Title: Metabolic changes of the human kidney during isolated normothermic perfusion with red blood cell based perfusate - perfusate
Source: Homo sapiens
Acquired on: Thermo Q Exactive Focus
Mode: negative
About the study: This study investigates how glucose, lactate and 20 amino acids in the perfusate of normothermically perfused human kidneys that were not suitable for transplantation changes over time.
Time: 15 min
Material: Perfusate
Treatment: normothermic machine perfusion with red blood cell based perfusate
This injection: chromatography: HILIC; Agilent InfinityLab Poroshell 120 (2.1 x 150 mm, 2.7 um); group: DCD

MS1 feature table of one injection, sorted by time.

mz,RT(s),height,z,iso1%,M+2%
362.743,19,2.8e5,1,30,38
163.912,19,2.7e5,-,-,-
108.423,19,2.6e5,-,-,-
197.060,19,2.4e5,-,-,-
359.743,19,2.3e5,-,-,-
289.086,19,2.2e5,-,-,-
361.743,19,2.1e5,-,-,-
138.019,19,2.1e5,-,-,-
460.668,19,2.0e5,-,-,-
462.668,19,1.9e5,1,26,43
261.819,19,1.9e5,-,-,-
356.744,19,1.8e5,-,-,-
397.108,19,1.8e5,-,-,-
348.898,19,1.7e5,-,-,-
381.113,19,1.7e5,-,-,-
243.066,19,1.7e5,-,-,-
459.668,19,1.5e5,-,-,-
337.905,19,1.5e5,-,-,-
100.933,19,1.4e5,-,-,-
300.979,19,1.4e5,-,-,-
597.557,19,1.3e5,1,29,-
456.670,19,1.2e5,1,39,60
461.669,19,1.2e5,-,-,-
227.071,19,1.1e5,-,-,-
358.743,19,1.1e5,-,-,-
149.060,19,1.1e5,-,-,-
261.838,19,1.1e5,-,-,-
165.055,19,1.0e5,-,-,-
562.594,19,9.9e4,-,-,-
113.926,19,9.5e4,-,-,-
100.926,19,9.4e4,-,-,-
174.015,19,9.2e4,-,-,-
106.926,19,9.0e4,-,-,-
560.594,19,8.9e4,1,56,-
186.924,19,8.9e4,-,-,-
642.549,19,8.1e4,-,-,-
183.004,19,7.6e4,-,-,-
660.517,19,7.3e4,-,-,-
150.056,19,7.2e4,-,-,-
315.771,19,7.1e4,-,-,-
141.923,19,7.0e4,-,-,-
559.594,19,6.9e4,-,-,-
662.518,19,6.7e4,-,-,-
197.856,19,6.7e4,-,-,-
239.059,19,6.6e4,-,-,-
166.914,19,6.2e4,-,-,-
140.932,19,6.2e4,-,-,-
164.071,19,6.1e4,-,-,-
264.968,19,6.0e4,-,-,-
585.853,19,5.9e4,-,-,-
336.766,19,5.6e4,-,-,-
144.045,19,4.5e4,-,-,-
297.243,19,3.4e4,-,-,-
256.820,19,2.9e5,-,-,-
259.818,19,2.7e5,-,-,-
497.632,19,2.4e5,1,48,-
203.904,19,2.3e5,-,-,-
334.745,19,2.3e5,1,31,36
338.760,19,2.3e5,-,-,-
215.846,19,2.1e5,-,-,-
206.906,19,2.1e5,-,-,-
200.903,19,2.0e5,-,-,-
415.695,19,1.9e5,-,-,-
360.742,19,1.8e5,-,-,-
264.820,19,1.6e5,-,-,-
312.789,19,1.6e5,-,-,-
697.480,19,1.6e5,-,-,-
438.686,19,1.5e5,-,-,-
259.864,19,1.5e5,-,-,-
257.846,19,1.4e5,-,-,-
138.890,19,1.4e5,-,-,-
698.480,19,1.3e5,-,-,-
258.818,19,1.3e5,-,-,-
198.931,19,1.3e5,-,-,-
200.851,19,1.3e5,-,-,-
402.698,19,1.2e5,-,-,-
412.715,19,1.2e5,-,-,-
238.815,19,1.1e5,-,-,-
339.761,19,9.4e4,-,-,-
233.825,19,8.8e4,-,-,-
442.700,19,8.7e4,-,-,-
538.611,19,7.3e4,-,-,-
258.864,19,7.0e4,-,-,-
187.051,19,7.0e4,-,-,-
614.559,19,6.9e4,1,48,-
263.818,19,6.6e4,-,-,-
542.625,19,6.1e4,-,-,-
142.925,19,6.1e4,-,-,-
297.781,19,5.9e4,-,-,-
512.640,19,5.8e4,-,-,-
242.850,19,5.1e4,-,-,-
436.691,19,4.8e4,-,-,-
638.535,19,4.5e4,-,-,-
556.595,19,4.2e4,-,-,-
440.685,19,3.9e4,-,-,-
214.071,20,2.9e5,-,-,-
219.175,20,1.8e5,1,20,-
125.900,20,1.5e5,-,-,-
147.946,20,1.0e5,-,-,-
439.686,20,8.0e4,-,-,-
539.611,20,5.9e4,-,-,-
127.897,20,5.5e4,-,-,-
254.852,20,5.2e4,-,-,-
145.050,20,4.3e4,-,-,-
520.678,20,3.7e4,-,-,-
81.046,20,1.4e5,-,-,-
138.910,20,8.0e4,-,-,-
209.129,20,5.8e4,-,-,-
297.153,20,4.5e4,-,-,-
161.108,20,1.1e5,-,-,-
194.093,20,6.9e4,-,-,-
406.010,20,5.2e4,-,-,-
420.752,20,4.2e4,-,-,-
200.858,20,4.1e4,-,-,-
225.854,20,3.2e4,-,-,-
564.595,20,3.2e4,-,-,-
148.096,21,1.1e5,-,-,-
225.186,21,3.2e4,-,-,-
122.023,21,3.8e4,-,-,-
116.896,22,1.2e5,-,-,-
96.986,22,6.7e4,-,-,-
147.005,22,3.8e4,-,-,-
215.074,22,3.2e4,-,-,-
281.983,22,3.2e4,-,-,-
392.761,22,6.6e4,1,25,-
272.820,22,3.4e4,-,-,-
416.815,22,6.0e4,-,-,-
122.025,22,4.2e4,-,-,-
76.970,23,6.2e4,-,-,-
163.008,23,4.0e4,-,-,-
156.921,23,1.5e5,-,-,-
175.124,23,7.4e4,-,-,-
136.898,23,5.6e4,-,-,-
297.828,23,3.2e4,-,-,-
292.836,24,1.9e5,1,19,-
152.035,24,1.5e5,-,-,-
238.912,24,8.6e4,-,-,-
112.001,24,3.6e4,-,-,-
200.911,24,3.6e4,-,-,-
161.935,24,1.5e5,1,12,-
162.931,24,5.8e4,-,-,-
162.934,24,3.4e4,-,-,-
336.795,25,7.0e4,-,-,-
157.006,25,5.0e4,-,-,-
96.986,25,7.2e4,-,-,-
87.045,26,2.7e5,-,-,-
162.982,26,5.6e4,-,-,-
340.795,26,1.7e5,1,17,-
316.890,26,1.6e5,-,-,-
338.795,26,1.2e5,-,-,-
337.796,26,1.1e5,-,-,-
339.796,26,7.7e4,-,-,-
221.874,27,5.7e4,-,-,-
85.029,28,4.7e4,-,-,-
174.887,28,4.6e4,-,-,-
334.797,28,9.1e4,-,-,-
394.867,28,6.4e4,1,33,-
342.798,28,6.4e4,-,-,-
196.853,28,6.0e4,-,-,-
315.893,28,4.0e4,-,-,-
244.897,29,4.4e4,-,-,-
210.088,29,1.5e5,-,-,-
96.986,29,6.9e4,-,-,-
194.856,29,6.5e4,-,-,-
223.872,29,3.8e4,-,-,-
317.889,29,3.5e4,-,-,-
264.944,30,3.6e4,-,-,-
125.900,31,3.6e4,-,-,-
151.043,33,4.2e4,-,-,-
125.900,33,3.3e4,-,-,-
237.871,34,1.1e5,-,-,-
242.873,34,6.1e4,-,-,-
234.872,34,9.9e4,-,-,-
236.870,34,6.0e4,-,-,-
192.078,34,4.0e4,-,-,-
240.871,35,1.6e5,-,-,-
272.883,37,4.7e4,-,-,-
238.870,37,1.2e5,-,-,-
125.900,37,4.1e4,-,-,-
239.871,38,6.4e4,-,-,-
371.055,38,3.9e4,-,-,-
143.915,38,5.0e4,-,-,-
156.005,40,8.5e4,-,-,-
192.911,42,1.4e5,-,-,-
156.998,42,1.4e5,-,-,-
196.903,42,1.2e5,-,-,-
287.081,42,6.5e4,-,-,-
96.977,45,5.0e4,-,-,-
95.980,45,8.2e4,-,-,-
125.900,49,3.3e4,-,-,-
156.012,53,3.5e4,-,-,-
172.958,53,2.6e5,-,-,-
98.967,54,4.3e4,-,-,-
217.878,54,3.9e4,-,-,-
100.985,58,5.4e4,-,-,-
157.976,58,3.4e4,-,-,-
134.080,60,3.5e4,-,-,-
96.986,61,8.2e4,-,-,-
140.986,61,6.0e4,-,-,-
433.140,61,4.6e4,-,-,-
190.859,62,3.7e4,-,-,-
200.020,63,6.8e4,-,-,-
134.973,63,9.1e4,-,-,-
259.028,65,2.2e5,1,11,-
421.226,65,4.7e4,-,-,-
101.981,65,5.4e4,-,-,-
293.179,66,2.9e5,1,14,4
151.040,66,1.2e5,-,-,-
279.163,66,1.0e5,1,16,-
204.981,66,4.8e4,-,-,-
337.205,67,6.3e4,-,-,-
381.231,67,3.8e4,-,-,-
353.200,68,2.0e5,1,17,-
188.986,68,1.7e5,-,-,-
206.929,68,8.7e4,-,-,-
208.926,68,6.4e4,-,-,-
397.226,69,9.2e4,1,20,-
183.005,69,4.5e4,-,-,-
425.109,69,3.3e4,-,-,-
411.093,69,3.7e4,-,-,-
182.009,70,1.3e5,-,-,-
172.991,70,8.2e4,-,-,-
367.158,70,3.7e4,-,-,-
369.174,71,5.7e4,-,-,-
96.986,72,8.4e4,-,-,-
159.869,72,3.7e4,-,-,-
179.918,73,6.9e4,-,-,-
178.880,73,6.6e4,-,-,-
214.047,73,3.9e4,-,-,-
157.872,73,1.6e5,-,-,-
176.983,73,1.2e5,-,-,-
695.310,74,2.3e5,1,35,10
275.169,74,3.6e4,-,-,-
206.942,74,2.9e5,-,-,-
238.077,75,2.9e5,2,19,-
96.986,75,7.4e4,-,-,-
431.087,75,2.9e5,1,29,16
371.120,75,7.7e4,1,30,-
415.146,75,4.0e4,-,-,-
91.022,75,1.2e5,-,-,-
388.155,76,3.2e4,-,-,-
137.035,77,3.2e4,-,-,-
91.022,78,1.9e5,-,-,-
206.163,78,5.3e4,-,-,-
194.082,78,7.5e4,-,-,-
452.072,78,5.2e4,-,-,-
360.047,79,3.5e4,-,-,-
196.025,79,3.2e4,-,-,-
299.080,80,1.9e5,-,-,-
242.100,80,4.4e4,-,-,-
412.343,80,3.7e4,-,-,-
224.032,80,4.0e4,-,-,-
141.011,81,1.8e5,-,-,-
378.053,82,4.5e4,-,-,-
447.082,82,3.9e4,-,-,-
153.103,82,1.2e5,-,-,-
259.028,82,7.2e4,-,-,-
213.124,82,6.8e4,-,-,-
181.992,83,9.3e4,-,-,-
446.085,83,7.5e4,-,-,-
250.145,83,6.7e4,-,-,-
96.986,84,8.6e4,-,-,-
259.137,84,4.8e4,-,-,-
396.348,84,1.5e5,1,28,-
250.054,84,5.8e4,-,-,-
226.061,85,1.9e5,-,-,-
445.085,85,1.8e5,-,-,-
227.059,85,1.6e5,-,-,-
242.176,85,1.5e5,1,17,-
91.022,85,1.3e5,-,-,-
211.046,86,1.1e5,-,-,-
120.035,86,7.6e4,-,-,-
179.056,86,4.1e4,-,-,-
329.248,86,1.6e5,-,-,-
257.096,86,1.5e5,-,-,-
367.212,86,8.0e4,-,-,-
305.239,86,6.9e4,-,-,-
253.075,86,3.7e4,-,-,-
119.947,86,9.2e4,-,-,-
390.294,86,4.6e4,-,-,-
417.322,87,8.5e4,-,-,-
381.373,87,5.5e4,-,-,-
204.981,87,4.5e4,-,-,-
144.045,87,4.2e4,-,-,-
360.047,87,4.1e4,-,-,-
300.080,87,3.6e4,-,-,-
243.107,87,3.4e4,-,-,-
389.290,87,1.9e5,-,-,-
319.152,87,6.8e4,-,-,-
390.076,87,6.0e4,-,-,-
395.389,87,5.1e4,-,-,-
367.358,87,4.4e4,-,-,-
524.111,87,3.7e4,-,-,-
339.326,87,3.5e4,-,-,-
154.947,87,3.4e4,-,-,-
285.065,88,8.6e4,-,-,-
362.005,88,6.4e4,-,-,-
359.083,88,5.2e4,-,-,-
189.861,88,4.7e4,-,-,-
286.202,88,2.5e5,-,-,-
221.104,88,2.3e5,-,-,-
91.022,88,2.0e5,-,-,-
246.075,88,1.5e5,-,-,-
169.834,88,1.3e5,-,-,-
363.251,88,1.1e5,-,-,-
411.384,88,1.0e5,-,-,-
339.253,88,9.6e4,-,-,-
125.061,88,9.2e4,-,-,-
146.025,88,8.8e4,-,-,-
242.055,88,8.7e4,-,-,-
449.061,88,8.7e4,-,-,-
297.280,88,8.5e4,-,-,-
232.000,88,8.3e4,-,-,-
207.139,88,8.3e4,-,-,-
357.068,88,8.0e4,-,-,-
137.072,88,7.6e4,-,-,-
507.030,88,7.4e4,-,-,-
276.932,88,6.7e4,-,-,-
330.919,88,6.5e4,-,-,-
180.078,88,6.0e4,-,-,-
152.986,88,6.0e4,-,-,-
333.131,88,5.6e4,-,-,-
150.009,88,5.5e4,-,-,-
463.094,88,5.4e4,-,-,-
399.220,88,4.9e4,-,-,-
367.246,88,4.6e4,-,-,-
330.251,88,4.4e4,-,-,-
345.031,88,4.2e4,-,-,-
140.009,88,4.1e4,-,-,-
375.078,88,3.4e4,-,-,-
376.074,88,3.3e4,-,-,-
311.295,88,2.7e5,1,25,-
307.264,88,2.2e5,1,33,-
389.076,88,2.1e5,-,-,-
359.047,88,1.9e5,-,-,-
343.265,88,1.7e5,1,26,-
295.264,88,1.4e5,-,-,-
563.504,88,1.3e5,1,49,-
145.077,88,1.3e5,-,-,-
169.050,88,1.3e5,-,-,-
349.204,88,1.1e5,-,-,-
126.905,88,9.4e4,-,-,-
331.263,88,9.2e4,-,-,-
397.368,88,7.7e4,-,-,-
391.073,88,7.1e4,-,-,-
143.008,88,6.9e4,-,-,-
171.831,88,6.8e4,-,-,-
495.299,88,6.7e4,-,-,-
381.173,88,6.6e4,-,-,-
232.059,88,6.3e4,-,-,-
445.281,88,5.4e4,-,-,-
128.950,88,4.9e4,-,-,-
198.954,88,4.5e4,-,-,-
185.996,88,4.4e4,-,-,-
341.269,89,2.6e5,-,-,-
375.220,89,2.4e5,1,25,-
387.097,89,1.5e5,1,35,35
167.836,89,1.3e5,-,-,-
447.296,89,1.2e5,-,-,-
565.519,89,1.2e5,-,-,-
535.473,89,1.1e5,-,-,-
316.074,89,1.1e5,-,-,-
561.488,89,1.1e5,-,-,-
325.238,89,1.0e5,-,-,-
242.038,89,1.0e5,-,-,-
365.267,89,9.9e4,-,-,-
449.312,89,9.7e4,-,-,-
119.061,89,9.5e4,-,-,-
181.036,89,9.3e4,-,-,-
226.066,89,8.8e4,-,-,-
178.880,89,7.5e4,-,-,-
357.937,89,7.3e4,-,-,-
521.082,89,7.2e4,-,-,-
431.032,89,7.1e4,-,-,-
441.394,89,6.6e4,-,-,-
208.926,89,6.5e4,-,-,-
567.535,89,6.2e4,-,-,-
445.139,89,5.0e4,-,-,-
161.072,89,4.6e4,-,-,-
243.053,89,4.3e4,-,-,-
433.066,89,3.5e4,-,-,-
511.473,89,2.8e5,1,36,-
301.005,89,2.7e5,-,-,-
318.228,89,2.5e5,-,-,-
327.253,89,2.5e5,-,-,-
301.022,89,2.2e5,-,-,-
329.269,89,2.1e5,-,-,-
537.489,89,2.0e5,-,-,-
421.281,89,1.9e5,-,-,-
380.032,89,1.8e5,-,-,-
539.505,89,1.6e5,1,34,-
216.880,89,1.3e5,-,-,-
188.986,89,1.2e5,-,-,-
301.060,89,1.2e5,-,-,-
358.241,89,1.1e5,-,-,-
433.012,89,1.0e5,-,-,-
454.051,89,9.8e4,-,-,-
355.158,89,9.7e4,-,-,-
224.032,89,9.3e4,-,-,-
257.939,89,9.2e4,-,-,-
